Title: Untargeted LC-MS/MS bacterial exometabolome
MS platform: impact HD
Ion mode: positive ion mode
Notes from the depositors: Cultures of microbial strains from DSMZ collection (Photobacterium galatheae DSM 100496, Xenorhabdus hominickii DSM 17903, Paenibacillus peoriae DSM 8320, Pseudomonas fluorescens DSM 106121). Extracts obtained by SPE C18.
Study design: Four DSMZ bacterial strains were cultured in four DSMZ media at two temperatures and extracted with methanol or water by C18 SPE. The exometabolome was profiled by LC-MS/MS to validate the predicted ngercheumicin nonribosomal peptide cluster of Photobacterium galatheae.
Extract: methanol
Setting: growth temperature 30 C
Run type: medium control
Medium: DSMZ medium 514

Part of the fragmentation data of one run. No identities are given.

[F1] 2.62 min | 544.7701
86.012 16
120.040 25
129.064 7
143.045 14
171.045 23
177.072 42
178.075 5
205.070 5
242.091 11
244.143 14
301.170 18
357.128 7
372.213 15
442.721 100
443.223 50
443.724 13
485.230 5
528.311 13

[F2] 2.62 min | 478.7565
72.029 22
86.048 17
129.063 100
143.081 10
157.063 75
171.045 18
197.137 11
215.088 15
225.135 11
232.116 13
256.145 16
266.110 26
300.103 17
313.171 25
327.188 10
398.267 12
418.197 15
439.186 11

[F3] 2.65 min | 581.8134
86.012 11
143.045 11
143.082 27
155.047 11
171.045 30
183.119 22
268.109 8
353.205 20
381.202 9
411.719 32
412.220 15
438.227 8
440.231 8
496.758 100
497.259 58
497.761 16
555.287 28
556.290 8

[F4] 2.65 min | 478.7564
72.029 25
86.048 22
129.063 100
143.081 14
157.064 72
171.045 20
197.137 14
215.087 15
225.135 11
232.117 13
256.144 18
266.111 24
300.102 18
313.172 27
327.189 12
398.267 11
418.196 14
439.187 12

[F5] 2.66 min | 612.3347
70.013 37
86.012 37
127.047 47
143.045 34
143.082 52
155.047 97
171.045 84
183.119 68
229.131 100
268.110 32
286.159 56
353.205 36
384.178 39
442.222 39
484.271 44
525.269 68
525.772 38
612.327 86

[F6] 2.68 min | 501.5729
86.012 29
86.048 35
110.028 15
143.045 30
143.082 100
145.062 20
156.043 51
171.045 73
171.081 16
213.072 54
254.092 24
272.104 40
357.175 17
382.161 30
390.847 14
400.173 32
446.200 23
485.267 36

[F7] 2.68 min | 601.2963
86.012 15
141.029 13
143.045 11
159.043 30
171.045 20
187.042 15
244.143 14
285.101 15
286.085 25
301.170 7
359.181 6
371.183 8
414.226 53
415.230 12
508.261 38
508.755 100
509.256 49
509.757 14

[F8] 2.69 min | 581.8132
86.012 15
143.045 19
143.081 52
155.048 27
171.044 48
171.081 15
183.119 27
226.094 17
229.131 20
244.107 18
301.134 17
353.205 26
411.719 33
412.220 16
496.758 100
497.258 52
497.760 15
555.287 29

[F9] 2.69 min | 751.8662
143.081 25
171.045 24
213.071 22
272.104 21
513.262 25
585.782 100
586.283 66
586.783 33
624.335 64
625.338 22
648.316 30
648.816 20
658.299 33
666.810 29
667.315 23
670.838 25
671.339 19
751.867 59

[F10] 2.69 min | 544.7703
86.012 40
86.048 30
120.040 45
127.048 28
129.063 70
143.045 34
143.081 26
155.047 52
157.064 53
171.045 58
177.071 60
189.057 42
244.108 29
244.143 30
263.119 82
313.171 35
442.721 100
443.223 57

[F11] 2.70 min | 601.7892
86.012 13
141.029 11
143.045 10
159.043 25
171.045 14
187.042 13
244.143 11
286.085 29
301.170 6
371.181 10
399.177 5
414.226 47
415.229 10
508.261 9
508.754 100
509.255 56
509.756 18
561.300 5

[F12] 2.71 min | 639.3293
86.048 12
155.048 6
171.045 14
183.120 11
258.124 10
286.121 10
353.206 14
381.203 9
411.719 22
412.221 11
496.758 100
497.260 56
497.761 16
555.287 19
556.288 6
612.310 40
613.314 12
639.330 8

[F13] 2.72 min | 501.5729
86.012 29
86.048 42
143.045 35
143.082 100
145.061 19
155.047 16
156.043 52
171.045 71
171.081 18
213.073 57
254.092 23
272.105 34
330.140 15
357.175 17
382.161 30
400.173 31
446.201 21
485.266 36

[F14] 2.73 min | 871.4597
189.058 24
272.105 19
343.148 17
400.173 23
485.267 35
495.252 18
513.263 59
514.266 15
552.276 13
570.287 31
655.378 39
656.383 13
665.363 23
683.375 100
684.378 37
701.349 48
702.353 18
871.459 55

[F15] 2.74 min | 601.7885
86.012 16
141.029 12
143.045 12
159.043 28
171.045 18
187.042 15
244.143 12
286.085 33
287.088 5
301.170 7
371.181 11
399.178 7
414.226 51
415.230 11
508.753 100
509.254 57
509.756 18
561.301 5

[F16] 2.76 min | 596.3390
70.013 13
86.012 15
120.041 12
127.047 49
143.046 12
155.047 100
156.049 10
169.102 18
171.045 28
183.119 13
197.101 15
226.129 21
254.129 28
272.141 46
325.172 16
329.167 43
414.225 12
596.338 40

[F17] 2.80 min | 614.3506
129.063 21
157.064 28
171.045 12
189.058 100
190.061 9
197.137 15
214.093 11
225.135 19
228.110 10
256.145 17
285.174 12
299.191 16
313.171 57
314.175 10
324.214 11
327.188 31
398.267 38
426.263 22

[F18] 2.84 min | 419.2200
70.013 26
72.029 4
120.040 7
127.047 51
128.050 4
129.064 4
155.047 46
156.050 5
157.063 5
166.053 7
217.108 5
263.119 100
264.122 18
303.118 4
320.146 28
321.149 5

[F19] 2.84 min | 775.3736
86.012 6
120.041 6
171.045 15
173.061 4
189.058 4
260.103 100
261.107 14
270.124 7
286.122 7
341.168 5
440.241 5
496.758 6
602.315 16
603.315 6
651.311 5
674.314 8
772.425 10
773.426 5

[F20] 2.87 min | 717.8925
86.012 10
86.048 11
171.045 39
242.127 22
260.104 100
261.106 11
270.125 29
341.168 20
442.234 13
469.236 13
483.286 13
511.282 17
577.260 15
582.323 11
597.318 75
597.820 53
598.320 20
717.893 15

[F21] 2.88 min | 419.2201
70.013 29
72.029 4
86.012 5
86.049 6
120.040 34
121.043 4
127.048 58
129.064 7
155.047 44
156.050 4
157.062 7
166.053 6
177.072 9
217.108 6
263.119 100
264.122 14
303.116 4
320.146 24

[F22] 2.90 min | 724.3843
143.082 39
171.045 18
171.081 31
211.154 17
286.121 32
343.147 75
369.202 18
410.231 16
411.719 17
428.242 90
429.245 23
456.239 54
496.757 100
497.260 60
497.760 21
555.285 19
612.311 42
724.386 47

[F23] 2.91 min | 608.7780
86.012 10
120.040 10
155.047 8
171.045 28
173.060 7
177.071 15
188.074 12
189.058 100
190.061 7
256.144 9
284.142 13
371.144 8
375.156 7
460.249 11
488.245 8
513.225 7
541.223 27
542.226 8

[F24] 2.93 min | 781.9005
86.048 20
258.124 21
286.122 39
401.158 41
440.171 16
458.181 62
469.223 17
496.758 62
497.260 36
525.266 24
543.275 100
544.277 28
553.260 25
555.287 23
571.271 99
572.273 28
612.311 47
781.900 74

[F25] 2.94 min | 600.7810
120.040 9
171.045 26
173.061 100
174.064 9
177.071 15
188.074 11
256.144 11
263.119 18
284.142 13
320.145 8
371.145 9
399.214 8
417.204 24
460.249 13
488.246 9
513.226 9
541.222 33
542.225 10

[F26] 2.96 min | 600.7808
171.044 27
173.061 100
177.072 18
188.074 12
211.118 9
229.131 13
256.144 11
263.119 27
284.143 13
320.145 11
399.214 20
417.205 26
433.200 22
460.249 13
488.246 9
513.228 10
541.222 34
542.226 10

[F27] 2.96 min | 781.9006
86.048 31
155.048 26
171.045 31
258.123 25
286.122 59
401.159 54
458.182 66
496.759 55
497.261 45
525.264 26
543.273 100
544.280 29
553.260 27
555.286 25
571.270 91
572.273 31
612.315 62
781.901 60

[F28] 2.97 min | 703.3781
86.012 17
86.048 14
120.040 13
127.047 12
143.082 20
155.048 24
171.045 45
187.079 20
244.106 22
263.118 20
284.143 17
286.122 23
399.179 17
530.258 14
618.324 100
618.825 66
619.327 29
703.374 15

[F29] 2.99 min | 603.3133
70.013 7
120.040 8
127.048 8
143.045 8
143.082 7
155.047 19
171.045 30
173.061 19
177.071 6
229.131 21
263.118 100
264.122 16
286.122 7
320.145 30
399.214 20
417.204 7
433.201 77
434.203 19

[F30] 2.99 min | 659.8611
86.012 11
86.048 10
116.029 8
143.045 9
143.082 25
171.045 33
171.082 8
173.061 24
256.145 11
284.142 15
341.168 6
399.178 10
488.760 10
490.224 7
537.302 8
574.807 100
575.308 64
575.809 25

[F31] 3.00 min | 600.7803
143.082 4
155.048 8
171.045 15
173.061 14
177.072 4
189.058 4
229.131 12
263.119 70
264.122 8
268.110 5
284.142 4
286.122 4
320.146 20
399.214 18
417.205 5
433.201 100
434.204 14
541.222 5

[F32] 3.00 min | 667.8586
86.012 12
86.049 17
120.040 11
127.048 10
143.045 14
143.082 32
155.047 13
171.045 47
171.081 11
173.061 26
189.057 13
229.131 14
284.142 18
341.170 10
399.213 14
582.805 100
583.306 55
583.808 21

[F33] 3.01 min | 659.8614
86.012 11
86.048 8
116.029 9
143.045 10
143.082 21
171.045 34
173.060 21
256.145 10
284.142 15
399.178 8
488.761 10
489.260 6
517.273 6
537.300 8
574.806 100
575.308 65
575.809 22
576.310 6

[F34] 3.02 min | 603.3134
70.013 9
86.012 7
86.048 6
120.040 9
127.047 9
143.045 9
143.082 10
155.048 22
171.044 28
173.060 9
229.131 13
263.119 100
264.122 17
268.109 6
320.145 28
399.215 12
433.201 71
434.204 19

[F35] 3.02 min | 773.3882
86.048 5
116.029 9
155.048 5
171.045 24
173.061 13
188.075 10
256.145 9
284.143 14
286.122 100
287.124 15
341.168 5
375.155 8
399.214 5
460.249 14
488.245 14
569.292 20
570.295 7
773.389 8

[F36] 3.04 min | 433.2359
70.013 39
84.033 8
86.011 9
86.048 33
110.029 9
116.029 9
120.040 40
127.047 68
129.063 14
143.046 8
143.082 11
155.047 65
156.052 10
177.072 16
263.119 100
264.120 17
320.145 28
321.146 10

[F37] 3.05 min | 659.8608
86.012 15
86.048 14
116.029 11
143.046 10
143.082 25
155.047 8
171.045 46
171.081 9
173.060 33
256.144 11
284.141 16
341.169 8
399.178 10
488.759 12
537.299 9
574.806 100
575.309 70
575.809 21

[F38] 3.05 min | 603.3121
70.013 15
86.012 11
86.048 17
120.041 19
127.048 15
129.064 13
143.045 15
143.082 25
155.048 41
171.044 46
173.061 15
229.129 14
263.119 100
264.122 21
320.145 31
399.215 12
433.201 67
434.204 18

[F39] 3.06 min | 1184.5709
263.118 8
270.127 19
286.124 8
445.259 6
472.244 8
541.223 21
542.227 9
543.236 7
697.320 17
713.312 70
714.314 24
715.325 8
808.380 7
980.482 25
981.476 14
1012.487 14
1013.493 8
1184.573 100

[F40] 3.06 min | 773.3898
70.012 18
86.012 16
86.048 22
120.039 17
127.048 14
143.081 15
155.048 25
171.044 49
173.062 25
188.073 15
189.058 24
244.107 16
270.126 19
284.143 16
286.122 100
287.125 17
569.292 15
639.341 15

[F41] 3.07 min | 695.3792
86.012 30
86.049 36
120.040 33
143.082 56
155.047 43
171.045 82
171.081 28
173.061 27
187.079 27
189.058 29
229.131 32
244.107 33
263.120 30
270.125 24
284.141 34
496.759 26
610.323 100
610.826 77

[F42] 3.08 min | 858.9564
155.048 16
169.102 23
254.129 15
284.107 14
337.173 27
355.184 28
422.194 53
423.200 16
431.203 14
440.207 29
525.300 37
535.285 17
553.295 100
554.298 26
582.804 17
766.427 18
856.471 16
858.958 91

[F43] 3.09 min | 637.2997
70.013 9
86.012 7
86.049 6
120.040 11
127.047 10
129.063 6
143.045 8
155.047 17
171.045 24
177.072 10
201.094 5
263.118 100
264.123 14
268.109 6
320.145 26
321.146 5
433.201 80
434.202 24

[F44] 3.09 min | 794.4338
155.047 48
169.102 19
171.045 20
173.061 19
189.059 17
254.129 46
270.126 20
311.156 27
336.141 20
339.225 28
367.224 19
396.251 82
397.253 19
424.248 70
425.247 22
582.802 27
583.306 22
794.435 100

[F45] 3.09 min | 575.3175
70.013 15
72.029 7
86.048 9
120.040 13
127.048 34
129.063 27
143.080 10
155.047 54
157.064 18
171.045 11
173.061 9
229.131 7
256.146 7
263.118 100
264.122 16
320.145 46
321.149 7
419.219 8

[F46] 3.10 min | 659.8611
86.049 16
143.082 23
155.047 42
171.044 27
173.061 18
183.119 52
226.094 53
263.119 99
311.192 62
320.145 73
321.148 18
339.189 35
368.216 32
396.214 71
530.294 51
574.806 31
575.309 23
658.357 100

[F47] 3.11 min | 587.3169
70.013 15
86.048 6
120.040 6
127.047 55
143.082 8
155.047 100
156.050 10
183.119 8
212.077 6
240.148 10
250.133 8
263.119 71
264.122 11
268.146 7
320.145 42
321.148 9
325.171 16
587.319 29

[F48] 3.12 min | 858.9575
155.048 16
169.102 17
254.129 18
270.126 17
284.106 16
337.173 25
355.185 32
383.184 17
422.195 59
440.206 26
525.301 26
535.286 26
553.295 100
554.301 30
582.805 16
766.427 17
856.450 16
858.957 87

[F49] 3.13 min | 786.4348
70.013 10
127.047 14
143.082 10
155.047 47
171.044 14
226.130 15
254.128 21
311.155 39
396.250 93
397.254 21
424.247 71
425.251 16
433.201 19
537.299 12
574.806 22
575.306 21
750.430 11
786.436 100

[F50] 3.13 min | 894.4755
120.040 21
171.044 24
173.061 38
187.078 22
189.059 32
270.125 30
337.173 35
355.186 22
365.171 26
422.194 100
423.197 24
433.199 26
440.210 23
525.301 25
535.287 47
553.296 73
554.295 26
894.477 80

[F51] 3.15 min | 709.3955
86.049 56
120.041 37
143.081 50
155.048 92
171.044 100
173.060 35
201.096 69
311.157 52
316.136 38
396.249 78
424.248 56
574.808 69
575.310 44
624.344 52
624.846 45
706.323 61
707.328 35
709.400 78

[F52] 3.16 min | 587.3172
70.013 19
86.049 18
120.040 18
127.047 60
129.063 13
143.082 14
155.048 100
171.044 19
173.061 12
183.120 16
212.077 11
229.130 13
250.134 10
263.118 81
264.122 12
320.146 49
325.171 15
587.319 25

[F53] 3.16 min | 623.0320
70.013 4
127.047 3
155.048 6
289.925 5
302.134 5
331.939 7
351.947 5
393.959 14
413.967 9
415.964 10
455.981 11
475.986 15
477.983 26
540.003 70
541.007 8
558.015 25
623.032 100

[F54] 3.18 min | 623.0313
86.049 4
155.047 4
289.924 4
331.939 7
351.946 5
393.960 14
413.968 8
415.966 9
455.980 11
475.987 15
477.983 28
540.003 70
541.007 9
558.014 24
623.031 100

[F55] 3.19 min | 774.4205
86.048 12
120.040 11
155.047 13
171.044 15
173.060 11
189.058 13
213.097 17
229.132 11
254.129 11
263.118 29
320.145 12
337.173 16
339.190 14
417.204 100
418.211 21
422.196 38
553.297 18
774.426 28

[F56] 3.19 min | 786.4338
120.040 45
143.081 34
155.047 45
171.044 33
173.061 44
189.059 35
201.095 36
213.098 100
227.077 40
235.085 37
298.124 28
311.154 32
396.251 56
422.196 31
424.245 47
439.211 35
784.402 28
786.431 65

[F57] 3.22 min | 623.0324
289.924 5
331.939 8
351.948 6
353.942 4
393.961 16
413.969 9
415.963 11
455.981 14
475.989 15
477.983 32
540.003 80
541.007 9
558.015 27
623.033 100

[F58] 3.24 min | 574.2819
70.013 36
86.049 28
116.028 68
120.041 23
129.063 25
143.082 26
155.048 23
169.102 34
171.045 20
173.061 100
266.093 39
337.174 45
414.692 31
422.196 24
450.212 61
450.712 22
486.207 44
486.707 29

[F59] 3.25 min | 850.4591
159.057 6
173.060 14
337.171 23
365.169 20
366.176 7
394.197 8
422.195 100
423.198 22
507.291 12
535.287 38
536.284 12
537.300 9
553.295 7
574.806 20
575.304 10
582.809 6
750.426 9
847.447 7

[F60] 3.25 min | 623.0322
289.924 4
331.939 7
351.947 4
393.960 13
413.969 9
415.962 11
455.981 12
457.978 5
475.987 17
477.983 29
540.003 80
541.007 9
558.014 28
623.032 100
